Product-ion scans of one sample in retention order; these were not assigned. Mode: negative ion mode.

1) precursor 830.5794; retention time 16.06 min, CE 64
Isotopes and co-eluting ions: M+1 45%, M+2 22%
++, 5-25%: 224.0644 / 241.0090 / 255.2273 / 256.2212 / 279.1925 / 280.2311 / 281.2428 / 282.2454 / 303.2254 / 350.9847 / 472.9724
++++, above 60% of base peak: 168.0389 / 279.2282 / 283.2598

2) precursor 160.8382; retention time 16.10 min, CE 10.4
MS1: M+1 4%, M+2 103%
++, 5-25%: 116.9813 / 142.9892
+++, 25-60%: 114.9843 / 143.8419
++++, above 60% of base peak: 160.8394

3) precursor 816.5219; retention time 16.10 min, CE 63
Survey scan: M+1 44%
+, below 5%: 169.0416 / 226.9881
++, 5-25%: 224.0642 / 256.2309 / 280.2315 / 281.2437 / 283.2595 / 304.2269 / 306.2479
+++, 25-60%: 168.0390 / 303.2262 / 305.2446
++++, above 60% of base peak: 255.2281 / 279.2282

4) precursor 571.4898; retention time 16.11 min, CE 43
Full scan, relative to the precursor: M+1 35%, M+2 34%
+++, 25-60%: 280.9818 / 292.9742 / 326.9742 / 333.9999 / 490.9717
++++, above 60% of base peak: 240.9883 / 290.9810 / 324.9870 / 330.9764 / 359.9727 / 364.9629 / 385.0252 / 393.9613 / 400.9805

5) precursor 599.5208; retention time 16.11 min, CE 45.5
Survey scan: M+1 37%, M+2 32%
+++, 25-60%: 138.9981 / 180.9848 / 182.9851 / 221.1136 / 288.9763 / 418.9859
++++, above 60% of base peak: 104.9527 / 296.9860 / 298.9835 / 347.0027 / 356.9847 / 376.9798 / 403.9816 / 414.9741

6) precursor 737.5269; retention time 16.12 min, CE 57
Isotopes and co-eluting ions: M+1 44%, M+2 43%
+, below 5%: 169.0389 / 255.2307 / 266.9841 / 414.9745 / 687.5416
++++, above 60% of base peak: 168.0393

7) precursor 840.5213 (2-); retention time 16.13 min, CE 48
++, 5-25%: 224.0629 / 256.2309 / 259.2400 / 279.2273 / 281.2414 / 283.2375 / 283.2571 / 305.2467 / 328.2303 / 329.2415
+++, 25-60%: 168.0378 / 303.2262 / 327.2285
++++, above 60% of base peak: 255.2279

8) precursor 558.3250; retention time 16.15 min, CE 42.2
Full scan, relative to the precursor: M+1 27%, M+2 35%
+, below 5%: 146.8614 / 168.0368 / 282.2446 / 284.2268 / 327.0011 / 412.9747 / 458.9864 / 469.9567 / 500.9676
++, 5-25%: 224.0658 / 281.2404 / 284.2612 / 285.2684
++++, above 60% of base peak: 283.2590

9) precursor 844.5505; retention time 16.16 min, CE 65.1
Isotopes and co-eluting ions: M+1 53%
+, below 5%: 169.0437 / 224.0674 / 259.2397 / 281.2416 / 284.2632 / 306.2469
++, 5-25%: 283.2584 / 303.2287 / 305.2429
++++, above 60% of base peak: 168.0390

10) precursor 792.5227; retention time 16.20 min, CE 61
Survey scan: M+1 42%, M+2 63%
+, below 5%: 224.0675 / 281.2089
++, 5-25%: 168.0384 / 256.2313 / 280.2316 / 282.2454
+++, 25-60%: 281.2431
++++, above 60% of base peak: 255.2273 / 279.2274

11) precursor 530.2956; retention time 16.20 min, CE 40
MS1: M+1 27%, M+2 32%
+, below 5%: 225.0712 / 322.9877
++, 5-25%: 168.0399 / 224.0646 / 256.2325
++++, above 60% of base peak: 255.2282

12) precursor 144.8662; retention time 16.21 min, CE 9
+++, 25-60%: 104.9926 / 105.9963
++++, above 60% of base peak: 144.8661

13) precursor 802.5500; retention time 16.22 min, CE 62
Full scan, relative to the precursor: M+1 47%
+, below 5%: 256.1958 / 282.2449 / 303.2279 / 368.9920 / 458.9835
++, 5-25%: 168.0206 / 224.0633 / 256.2296 / 280.2298 / 466.3234
+++, 25-60%: 168.0386 / 255.2274 / 281.2420
++++, above 60% of base peak: 279.2276

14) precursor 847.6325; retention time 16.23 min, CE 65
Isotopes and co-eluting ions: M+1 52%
+, below 5%: 146.8645 / 169.0427 / 255.2283 / 305.2438
++++, above 60% of base peak: 168.0396

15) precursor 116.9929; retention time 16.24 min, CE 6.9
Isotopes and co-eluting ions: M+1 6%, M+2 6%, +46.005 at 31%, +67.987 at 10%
++, 5-25%: 100.9240 / 101.9200
++++, above 60% of base peak: 116.9933

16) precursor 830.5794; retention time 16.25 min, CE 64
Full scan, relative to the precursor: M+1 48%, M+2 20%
+, below 5%: 241.0051
++, 5-25%: 102.9560 / 168.0073 / 224.0640 / 240.9838 / 255.2319 / 280.2317 / 281.2407 / 283.2240 / 284.2627 / 285.2184
+++, 25-60%: 283.2598
++++, above 60% of base peak: 168.0384 / 279.2286

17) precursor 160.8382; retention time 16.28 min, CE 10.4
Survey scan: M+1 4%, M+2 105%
++, 5-25%: 113.0049 / 114.9941
+++, 25-60%: 148.0486
++++, above 60% of base peak: 160.8367

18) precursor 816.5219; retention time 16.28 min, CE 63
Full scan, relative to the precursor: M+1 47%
+, below 5%: 266.9668 / 306.2411
++, 5-25%: 224.0633 / 256.2306 / 280.2316 / 283.2402 / 283.2586 / 304.2303
+++, 25-60%: 168.0389 / 281.2440 / 303.2271 / 305.2424
++++, above 60% of base peak: 255.2283 / 279.2271

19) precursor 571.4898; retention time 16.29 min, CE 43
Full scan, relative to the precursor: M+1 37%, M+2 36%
++++, above 60% of base peak: 102.9910 / 127.0526 / 152.8227 / 162.9951 / 217.9872 / 218.9852 / 290.9799 / 307.9980 / 344.9800 / 348.9856 / 350.9773 / 402.9635 / 464.9647 / 514.9700

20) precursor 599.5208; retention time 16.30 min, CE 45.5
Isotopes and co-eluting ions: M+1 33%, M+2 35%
+++, 25-60%: 315.9850 / 390.9620 / 482.9651
++++, above 60% of base peak: 112.9791 / 242.9712 / 278.9792 / 290.9838 / 327.9743 / 359.0100 / 368.9724 / 376.9758 / 402.9680 / 415.9551 / 502.9677

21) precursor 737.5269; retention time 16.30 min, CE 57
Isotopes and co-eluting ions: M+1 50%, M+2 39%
+, below 5%: 120.9738 / 128.8895 / 130.9902 / 169.0444 / 170.0447 / 248.9894 / 302.9810 / 374.9750 / 494.9793 / 687.5378
++++, above 60% of base peak: 168.0390

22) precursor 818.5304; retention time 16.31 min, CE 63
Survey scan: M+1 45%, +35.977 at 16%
+, below 5%: 256.2306 / 282.2483 / 284.2629 / 303.2290 / 306.2473 / 307.2598
++, 5-25%: 224.0641 / 255.2283 / 280.2307 / 281.2432 / 305.2425
+++, 25-60%: 168.0394 / 283.2594
++++, above 60% of base peak: 279.2282

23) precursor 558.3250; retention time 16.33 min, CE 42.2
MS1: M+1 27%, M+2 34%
+, below 5%: 152.9908 / 208.9823 / 224.0390 / 242.0708 / 282.2442 / 285.2654 / 316.9795 / 392.9745 / 402.9701 / 471.9687
++, 5-25%: 224.0646 / 281.2469
+++, 25-60%: 284.2624
++++, above 60% of base peak: 283.2586

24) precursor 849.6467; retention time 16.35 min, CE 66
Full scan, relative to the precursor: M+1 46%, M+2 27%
+, below 5%: 144.8631 / 150.9977 / 224.0654 / 245.9607 / 279.2285 / 281.2402 / 284.2652 / 544.9762 / 799.6522
++, 5-25%: 169.0394 / 255.2250
++++, above 60% of base peak: 168.0394

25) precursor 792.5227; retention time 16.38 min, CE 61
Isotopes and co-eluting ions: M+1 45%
+, below 5%: 224.0643 / 282.2444
++, 5-25%: 168.0390 / 256.2338
+++, 25-60%: 255.2278 / 280.2327 / 281.2437
++++, above 60% of base peak: 279.2287

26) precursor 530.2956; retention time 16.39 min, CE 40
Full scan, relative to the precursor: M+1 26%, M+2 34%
+, below 5%: 152.9889 / 161.0446 / 242.0738 / 256.1963 / 288.9854
++, 5-25%: 168.0393 / 224.0642 / 256.2319
++++, above 60% of base peak: 255.2286

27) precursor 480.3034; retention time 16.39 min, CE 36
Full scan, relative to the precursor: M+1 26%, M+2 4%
+, below 5%: 118.9906 / 225.0701 / 228.9858 / 319.0049 / 330.9574 / 354.9928 / 356.9708 / 374.9785 / 402.9765 / 440.9753
++, 5-25%: 152.9923 / 224.0666 / 256.2315
++++, above 60% of base peak: 255.2288

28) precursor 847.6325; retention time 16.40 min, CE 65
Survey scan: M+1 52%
+, below 5%: 169.0419 / 255.2304 / 279.2312 / 283.2571 / 284.2632 / 305.2445
++++, above 60% of base peak: 168.0394

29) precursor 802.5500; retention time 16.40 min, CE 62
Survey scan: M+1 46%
+, below 5%: 119.9491 / 150.9990 / 224.0651 / 255.1831 / 282.9773
++, 5-25%: 168.0385 / 256.2296 / 280.2316 / 282.2453 / 303.2258 / 305.2429
+++, 25-60%: 281.2408
++++, above 60% of base peak: 255.2275 / 279.2278

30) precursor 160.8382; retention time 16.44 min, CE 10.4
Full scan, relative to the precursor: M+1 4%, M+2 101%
++, 5-25%: 118.8960 / 119.0121 / 124.8914 / 142.9700 / 143.8543
++++, above 60% of base peak: 160.8410

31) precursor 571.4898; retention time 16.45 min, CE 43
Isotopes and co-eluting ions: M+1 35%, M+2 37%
+++, 25-60%: 111.0671 / 120.9858 / 132.9775 / 203.0002 / 324.9867 / 346.9898 / 359.9910 / 364.9712 / 369.0066 / 390.9944 / 414.9472 / 453.9610 / 455.0005
++++, above 60% of base peak: 414.9767

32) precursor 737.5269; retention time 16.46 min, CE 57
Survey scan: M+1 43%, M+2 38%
+, below 5%: 220.9740 / 252.9844 / 687.5344
++, 5-25%: 169.0391
++++, above 60% of base peak: 168.0393

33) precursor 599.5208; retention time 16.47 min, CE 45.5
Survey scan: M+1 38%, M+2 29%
++++, above 60% of base peak: 109.0081 / 146.8652 / 160.8411 / 214.9727 / 221.1135 / 222.9936 / 237.9983 / 249.1556 / 315.0016 / 326.9803 / 340.9780 / 376.9795 / 392.9662 / 542.9681

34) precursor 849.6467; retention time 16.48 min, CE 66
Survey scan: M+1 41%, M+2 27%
+, below 5%: 144.8676 / 146.8642 / 156.8897 / 169.0434 / 170.0445 / 256.2329 / 279.2276 / 306.2457 / 308.2554 / 462.9521 / 799.6516
++, 5-25%: 255.2275
++++, above 60% of base peak: 168.0394

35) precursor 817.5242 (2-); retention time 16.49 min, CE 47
+, below 5%: 282.2471 / 306.2463 / 770.6066
++, 5-25%: 256.2338 / 280.2312 / 281.2425 / 283.2585 / 304.2288 / 769.6122
+++, 25-60%: 168.0390 / 255.2281 / 303.2282 / 305.2435
++++, above 60% of base peak: 279.2277

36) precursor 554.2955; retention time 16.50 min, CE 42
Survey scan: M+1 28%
+, below 5%: 326.9811 / 340.9710 / 380.9740
++, 5-25%: 152.9921 / 168.0415 / 224.0652 / 242.0758 / 280.2315 / 282.2441 / 322.9896 / 390.9742
+++, 25-60%: 281.2422 / 283.2588
++++, above 60% of base peak: 279.2274

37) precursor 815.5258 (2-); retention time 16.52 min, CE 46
+, below 5%: 260.2416 / 766.5258
++, 5-25%: 168.0397 / 224.0660 / 256.2321 / 259.2371 / 280.2294 / 281.2434 / 304.2314 / 480.3005
+++, 25-60%: 305.2415
++++, above 60% of base peak: 255.2281 / 279.2274 / 303.2273

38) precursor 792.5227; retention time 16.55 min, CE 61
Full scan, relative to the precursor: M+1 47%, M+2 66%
+, below 5%: 224.0625 / 281.2020 / 282.2472 / 326.6955
++, 5-25%: 168.0392 / 256.2302 / 280.2286
+++, 25-60%: 255.2271 / 281.2431
++++, above 60% of base peak: 279.2281

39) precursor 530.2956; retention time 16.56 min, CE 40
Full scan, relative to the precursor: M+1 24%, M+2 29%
+, below 5%: 152.9917 / 168.0373 / 243.0802 / 257.2322 / 314.9723
++, 5-25%: 224.0642 / 256.2302
++++, above 60% of base peak: 255.2280

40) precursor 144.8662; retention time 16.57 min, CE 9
+++, 25-60%: 113.8783 / 126.9976
++++, above 60% of base peak: 105.9962 / 144.8637

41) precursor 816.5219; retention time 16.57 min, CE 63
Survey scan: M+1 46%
++, 5-25%: 168.0069 / 224.0619 / 255.1701 / 256.2321 / 259.2404 / 280.2338 / 281.2422 / 283.2587 / 304.2253
+++, 25-60%: 303.2260 / 305.2419
++++, above 60% of base peak: 168.0389 / 255.2280 / 279.2277

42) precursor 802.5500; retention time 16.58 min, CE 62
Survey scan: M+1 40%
+, below 5%: 152.9907 / 209.0000 / 305.2414 / 328.9973 / 482.9751
++, 5-25%: 224.0613 / 256.2323 / 280.2313 / 282.2465 / 303.2264
+++, 25-60%: 168.0396 / 281.2421
++++, above 60% of base peak: 255.2275 / 279.2281

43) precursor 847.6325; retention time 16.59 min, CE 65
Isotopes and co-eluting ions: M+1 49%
+, below 5%: 169.0376 / 283.2577 / 284.2616 / 305.2421
++++, above 60% of base peak: 168.0391

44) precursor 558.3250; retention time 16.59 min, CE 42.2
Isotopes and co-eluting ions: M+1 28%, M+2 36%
+, below 5%: 152.9911 / 168.0420 / 282.2268 / 285.2668 / 316.9804 / 346.9839 / 362.9809 / 438.9690
++, 5-25%: 224.0654 / 281.2423 / 284.2625
++++, above 60% of base peak: 283.2594

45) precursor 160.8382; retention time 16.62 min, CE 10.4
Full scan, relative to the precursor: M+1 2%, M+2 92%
+, below 5%: 117.9219
++, 5-25%: 118.0233
++++, above 60% of base peak: 160.8374

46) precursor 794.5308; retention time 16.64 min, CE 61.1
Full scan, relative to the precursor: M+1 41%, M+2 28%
+, below 5%: 254.9830 / 257.2366 / 279.1867
++, 5-25%: 146.8640 / 152.9931 / 224.0610 / 256.2290 / 283.2616
+++, 25-60%: 168.0402 / 280.2304 / 282.2454
++++, above 60% of base peak: 255.2278 / 279.2293 / 281.2425

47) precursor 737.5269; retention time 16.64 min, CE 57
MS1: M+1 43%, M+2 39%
+, below 5%: 169.0424 / 408.9897 / 476.9700 / 687.5399
++++, above 60% of base peak: 168.0392

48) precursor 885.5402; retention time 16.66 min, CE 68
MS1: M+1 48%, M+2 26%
+, below 5%: 259.0218
++, 5-25%: 102.9547 / 108.9884 / 222.9967 / 259.2359 / 279.2263 / 284.2644 / 304.2316 / 305.2433 / 315.0445
+++, 25-60%: 152.9920 / 303.2273
++++, above 60% of base peak: 241.0061 / 283.2589

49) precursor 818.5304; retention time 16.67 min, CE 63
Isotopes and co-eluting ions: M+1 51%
+, below 5%: 224.0691 / 282.2431 / 284.2595 / 307.2556
++, 5-25%: 255.2276 / 256.2319 / 280.2314 / 281.2437 / 303.2269 / 305.2424 / 306.2449
+++, 25-60%: 283.2600
++++, above 60% of base peak: 168.0393 / 279.2281

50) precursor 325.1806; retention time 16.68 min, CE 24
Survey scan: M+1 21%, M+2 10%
+, below 5%: 185.0136 / 264.9814 / 266.9813 / 278.9782 / 286.9924 / 306.9788
++, 5-25%: 149.0890 / 184.0115 / 197.0235 / 240.9854 / 242.9803 / 304.9767
+++, 25-60%: 183.0080
++++, above 60% of base peak: 325.1786

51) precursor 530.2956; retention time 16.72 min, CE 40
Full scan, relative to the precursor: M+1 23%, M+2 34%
+, below 5%: 152.9912 / 204.9862 / 452.9742
++, 5-25%: 168.0398 / 224.0651 / 256.2303
++++, above 60% of base peak: 255.2274

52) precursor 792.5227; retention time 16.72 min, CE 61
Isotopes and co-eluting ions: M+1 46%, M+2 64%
+, below 5%: 242.9827 / 282.2465 / 283.2618
++, 5-25%: 168.0394 / 224.0614 / 256.2294 / 280.2326
+++, 25-60%: 255.2277 / 281.2427
++++, above 60% of base peak: 279.2275

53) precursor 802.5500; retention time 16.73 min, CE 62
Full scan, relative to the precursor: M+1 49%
+, below 5%: 192.9801 / 283.1926 / 303.2256 / 426.9585
++, 5-25%: 142.9882 / 152.9913 / 224.0643 / 256.2314 / 282.2473
+++, 25-60%: 168.0386 / 255.2291 / 280.2313 / 281.2425
++++, above 60% of base peak: 279.2271

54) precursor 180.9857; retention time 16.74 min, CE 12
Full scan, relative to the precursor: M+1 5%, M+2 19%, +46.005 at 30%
++, 5-25%: 104.9905 / 105.9954 / 134.9830 / 140.9749 / 143.8595 / 162.0028 / 162.8700
+++, 25-60%: 130.9845 / 144.9883 / 154.9890 / 160.9786
++++, above 60% of base peak: 116.9926 / 130.9763 / 180.9857

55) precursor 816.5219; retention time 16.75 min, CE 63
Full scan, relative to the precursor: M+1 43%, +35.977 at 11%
++, 5-25%: 224.0662 / 256.2319 / 259.2365 / 280.2299 / 282.2447 / 283.2563 / 304.2341 / 306.2455
+++, 25-60%: 281.2430 / 303.2265 / 305.2439
++++, above 60% of base peak: 168.0389 / 255.2281 / 279.2274

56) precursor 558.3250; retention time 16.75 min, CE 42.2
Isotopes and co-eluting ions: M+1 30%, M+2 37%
+, below 5%: 152.9924 / 282.2434 / 290.9802 / 314.9838 / 318.9757 / 326.9738 / 334.9928 / 340.9794 / 452.9713
++, 5-25%: 168.0393 / 224.0641 / 281.2431 / 284.2627
++++, above 60% of base peak: 283.2591

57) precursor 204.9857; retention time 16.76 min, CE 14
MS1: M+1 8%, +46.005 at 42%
++, 5-25%: 127.8484 / 127.8680 / 140.9954 / 142.9902 / 154.9848 / 160.8384 / 162.9028 / 166.9727 / 166.9888 / 178.9765 / 184.9664
+++, 25-60%: 116.9937 / 125.8696
++++, above 60% of base peak: 204.9849

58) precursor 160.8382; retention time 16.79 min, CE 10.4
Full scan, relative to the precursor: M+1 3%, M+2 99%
+, below 5%: 143.9754
++, 5-25%: 116.9226 / 118.9787 / 119.9030 / 120.9345 / 125.9291 / 125.9443
+++, 25-60%: 142.9884
++++, above 60% of base peak: 160.8353

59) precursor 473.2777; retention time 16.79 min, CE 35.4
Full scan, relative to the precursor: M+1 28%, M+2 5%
+, below 5%: 164.9853 / 216.9794 / 223.9865 / 252.9999 / 278.9781 / 298.9882 / 328.9745 / 364.9691 / 366.9750 / 414.9725 / 457.2459 / 458.2472
++, 5-25%: 205.1563
++++, above 60% of base peak: 473.2761

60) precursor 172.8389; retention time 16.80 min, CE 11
+, below 5%: 128.9909 / 152.9860
++, 5-25%: 109.0063 / 110.9856 / 116.9249 / 124.9964 / 126.9943 / 129.0896 / 130.9623 / 138.8699 / 144.9882 / 154.9905
++++, above 60% of base peak: 172.8391

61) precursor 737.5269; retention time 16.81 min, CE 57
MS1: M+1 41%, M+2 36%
+, below 5%: 170.0444 / 687.5334 / 688.5446
++, 5-25%: 169.0421
++++, above 60% of base peak: 168.0394

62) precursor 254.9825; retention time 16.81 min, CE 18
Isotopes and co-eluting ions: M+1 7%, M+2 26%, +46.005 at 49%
++, 5-25%: 128.9910 / 187.0114
+++, 25-60%: 104.9912 / 118.8980 / 130.9376 / 142.9904 / 152.9909 / 192.9817 / 194.9800 / 216.9861 / 219.8420 / 220.8396
++++, above 60% of base peak: 201.8288 / 254.9786

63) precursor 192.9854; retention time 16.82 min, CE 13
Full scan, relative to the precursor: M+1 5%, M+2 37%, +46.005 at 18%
+, below 5%: 162.8357
++, 5-25%: 158.8426
++++, above 60% of base peak: 160.8386

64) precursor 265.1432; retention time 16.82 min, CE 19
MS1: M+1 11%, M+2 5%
++, 5-25%: 116.9930 / 140.9887 / 172.9966 / 185.8659 / 186.8691 / 198.9930 / 206.9786 / 224.9928 / 228.9855 / 231.8726 / 244.9871 / 248.9721
++++, above 60% of base peak: 216.9828 / 265.1418

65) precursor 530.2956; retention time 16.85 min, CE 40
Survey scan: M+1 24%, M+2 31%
+, below 5%: 152.9863 / 225.0674 / 242.0746 / 255.1814
++, 5-25%: 168.0400 / 224.0645 / 256.2318
++++, above 60% of base peak: 255.2285

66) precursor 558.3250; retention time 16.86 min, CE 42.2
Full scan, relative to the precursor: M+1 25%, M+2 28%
+, below 5%: 118.9894 / 168.0391 / 242.0779
++, 5-25%: 152.9931 / 224.0650 / 281.2420
+++, 25-60%: 284.2630
++++, above 60% of base peak: 283.2591

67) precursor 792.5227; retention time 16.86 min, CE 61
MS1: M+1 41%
+, below 5%: 224.0607 / 303.2296
++, 5-25%: 168.0385 / 256.2320 / 280.2313 / 282.2468
+++, 25-60%: 255.2272 / 281.2432
++++, above 60% of base peak: 279.2284

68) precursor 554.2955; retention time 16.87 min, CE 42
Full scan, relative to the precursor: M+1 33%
+, below 5%: 168.0111 / 225.0685 / 242.0778 / 279.1743 / 283.2168
++, 5-25%: 152.9922 / 168.0392 / 224.0652 / 280.2295 / 282.2488
+++, 25-60%: 281.2432 / 283.2585
++++, above 60% of base peak: 279.2282

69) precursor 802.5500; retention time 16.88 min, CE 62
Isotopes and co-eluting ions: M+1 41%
+, below 5%: 192.9881 / 253.2095 / 303.2187 / 340.9978 / 485.9931
++, 5-25%: 168.0386 / 224.0646 / 256.2328 / 261.2189 / 282.2408
+++, 25-60%: 280.2309 / 281.2447
++++, above 60% of base peak: 255.2283 / 279.2276

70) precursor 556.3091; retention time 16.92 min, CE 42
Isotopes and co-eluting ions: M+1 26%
+, below 5%: 152.9927 / 168.0380 / 242.0760
++, 5-25%: 224.0646 / 279.2268 / 280.2308 / 282.2466 / 284.2625
+++, 25-60%: 281.2435
++++, above 60% of base peak: 283.2594

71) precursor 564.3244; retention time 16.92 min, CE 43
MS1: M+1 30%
+, below 5%: 122.9768 / 169.0379 / 225.0692 / 290.9806
++, 5-25%: 152.9921 / 168.0386 / 224.0456 / 224.0658 / 242.0739 / 282.2461
+++, 25-60%: 280.2329 / 281.2417 / 283.2590
++++, above 60% of base peak: 279.2280

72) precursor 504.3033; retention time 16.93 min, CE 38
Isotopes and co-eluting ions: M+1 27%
+, below 5%: 152.9923 / 225.0658 / 226.0698 / 227.1940 / 242.0762 / 261.2188 / 399.9757
++, 5-25%: 168.0399 / 224.0660 / 280.2299
+++, 25-60%: 282.2452
++++, above 60% of base peak: 279.2289 / 281.2440 / 283.2592

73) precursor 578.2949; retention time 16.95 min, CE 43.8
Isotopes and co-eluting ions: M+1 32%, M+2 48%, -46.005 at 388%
++, 5-25%: 137.1275 / 230.9839 / 242.0725 / 259.2370 / 276.9479 / 301.2077 / 306.2396 / 376.9753
+++, 25-60%: 152.9880 / 168.0395 / 224.0634 / 304.2308
++++, above 60% of base peak: 303.2283 / 305.2426

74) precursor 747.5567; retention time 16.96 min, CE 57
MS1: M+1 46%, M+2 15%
+, below 5%: 224.0703 / 243.8681 / 303.2314 / 306.8113 / 311.9993 / 356.1434 / 376.9804 / 403.1861 / 409.9961 / 434.9575 / 688.4604
++, 5-25%: 122.9827 / 169.0437
++++, above 60% of base peak: 168.0392

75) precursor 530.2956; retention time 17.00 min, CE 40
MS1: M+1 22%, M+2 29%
+, below 5%: 152.9923 / 168.0395 / 242.0769
++, 5-25%: 224.0658 / 256.2323
++++, above 60% of base peak: 255.2287

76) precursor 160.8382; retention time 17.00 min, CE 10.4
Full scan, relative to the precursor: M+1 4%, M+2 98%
++, 5-25%: 118.8909
+++, 25-60%: 143.8582
++++, above 60% of base peak: 160.8397

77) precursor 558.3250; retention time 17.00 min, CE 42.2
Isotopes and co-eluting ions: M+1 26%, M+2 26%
+, below 5%: 152.9879 / 168.0383 / 242.0721 / 282.2464
++, 5-25%: 224.0342 / 224.0657 / 281.2431
+++, 25-60%: 284.2616
++++, above 60% of base peak: 283.2590

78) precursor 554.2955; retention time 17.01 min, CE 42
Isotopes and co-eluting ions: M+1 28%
+, below 5%: 152.9949 / 279.1727 / 283.2291
++, 5-25%: 168.0369 / 224.0641 / 242.0746 / 280.2302 / 282.2483 / 283.2595
+++, 25-60%: 281.2420
++++, above 60% of base peak: 279.2281

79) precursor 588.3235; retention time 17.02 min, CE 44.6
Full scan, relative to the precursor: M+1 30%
++, 5-25%: 150.9779 / 154.8958 / 162.8390 / 256.2299 / 305.2213 / 306.2309 / 306.2464 / 311.2866
+++, 25-60%: 152.9914 / 242.0734 / 255.2267
++++, above 60% of base peak: 224.0642 / 303.2239 / 305.2442

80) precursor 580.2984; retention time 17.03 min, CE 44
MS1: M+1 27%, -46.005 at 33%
++, 5-25%: 168.0394 / 169.0423 / 237.9977 / 298.2180 / 304.2338 / 306.2208 / 306.2487 / 307.2392 / 307.2572 / 308.2647 / 530.2661
+++, 25-60%: 224.0616 / 303.2289
++++, above 60% of base peak: 305.2432

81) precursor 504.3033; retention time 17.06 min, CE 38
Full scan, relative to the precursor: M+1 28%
+, below 5%: 150.9957 / 227.1965 / 238.9778 / 290.9810 / 405.9730
++, 5-25%: 152.9903 / 168.0398 / 224.0671 / 242.0735 / 280.2276 / 282.2388 / 283.2582
+++, 25-60%: 281.2426
++++, above 60% of base peak: 279.2274

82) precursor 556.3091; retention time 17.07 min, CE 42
+, below 5%: 127.8921 / 152.9909 / 242.0695 / 281.1951
++, 5-25%: 168.0387 / 224.0652 / 279.2068 / 280.2343 / 282.2459 / 284.2621
+++, 25-60%: 279.2284
++++, above 60% of base peak: 281.2428 / 283.2587

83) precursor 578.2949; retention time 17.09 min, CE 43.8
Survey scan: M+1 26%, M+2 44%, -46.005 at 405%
++, 5-25%: 168.0403 / 177.0065 / 206.1231 / 259.2353 / 266.9780 / 280.2127 / 304.2261 / 368.9919 / 436.9812
+++, 25-60%: 152.9914 / 306.2467
++++, above 60% of base peak: 224.0659 / 303.2250 / 305.2422

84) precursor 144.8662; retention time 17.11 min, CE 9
++, 5-25%: 102.0372 / 106.9763 / 118.0269
++++, above 60% of base peak: 144.8665

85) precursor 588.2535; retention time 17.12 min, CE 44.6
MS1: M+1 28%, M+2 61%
++, 5-25%: 110.8969 / 128.0809 / 183.8340 / 276.9867 / 303.1688 / 336.9784
+++, 25-60%: 231.2051 / 241.9409 / 255.2283 / 303.2022 / 305.2448
++++, above 60% of base peak: 152.9918 / 224.0643 / 303.2258

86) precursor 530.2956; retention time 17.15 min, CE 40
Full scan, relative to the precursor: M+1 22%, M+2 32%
+, below 5%: 168.0360 / 253.2140 / 257.2248
++, 5-25%: 224.0628 / 256.2314
++++, above 60% of base peak: 255.2278

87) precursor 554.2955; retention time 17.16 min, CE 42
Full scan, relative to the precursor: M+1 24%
+, below 5%: 150.8835 / 152.9818 / 268.9792 / 269.2187 / 280.2060 / 281.1994
++, 5-25%: 168.0414 / 224.0661 / 242.0763 / 280.2299 / 281.2438 / 282.2480 / 283.2574
++++, above 60% of base peak: 279.2274

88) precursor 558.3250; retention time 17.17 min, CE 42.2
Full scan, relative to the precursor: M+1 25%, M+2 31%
+, below 5%: 146.8559 / 225.0653 / 471.9635
++, 5-25%: 152.9927 / 168.0426 / 224.0642 / 242.0708 / 281.2408 / 282.2480 / 283.2098 / 284.2198 / 284.2594 / 285.2478
++++, above 60% of base peak: 283.2593

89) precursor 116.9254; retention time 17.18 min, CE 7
++, 5-25%: 100.9031 / 100.9237 / 101.9281
++++, above 60% of base peak: 116.9258

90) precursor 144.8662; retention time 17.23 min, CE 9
++, 5-25%: 100.9486 / 101.9690 / 118.0282 / 126.9976
+++, 25-60%: 101.0531 / 102.0293 / 102.0547
++++, above 60% of base peak: 144.8666

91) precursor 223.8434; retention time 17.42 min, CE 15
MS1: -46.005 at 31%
++, 5-25%: 141.8515 / 145.8598 / 149.8935 / 151.8922 / 152.8940 / 170.8635 / 179.8324 / 181.8323 / 189.8646 / 205.8287
+++, 25-60%: 141.8647 / 185.8713
++++, above 60% of base peak: 143.8605 / 187.8683

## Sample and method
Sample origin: Homo sapiens
MS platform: Agilent 6550 QTOF
Study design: Case-control metabolomics of follicular fluid from women undergoing IVF, comparing women with unexplained infertility to controls whose male partners had abnormal semen parameters. Samples were analysed by HILIC and reversed-phase LC-MS/MS in positive and negative modes.
Preparation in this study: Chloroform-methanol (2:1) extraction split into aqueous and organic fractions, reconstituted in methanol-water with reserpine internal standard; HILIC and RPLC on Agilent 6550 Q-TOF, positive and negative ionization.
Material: follicular fluid
Method: RPLC negative mode
Clinical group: unexplained infertility
Sample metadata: fertility status: UI
Title: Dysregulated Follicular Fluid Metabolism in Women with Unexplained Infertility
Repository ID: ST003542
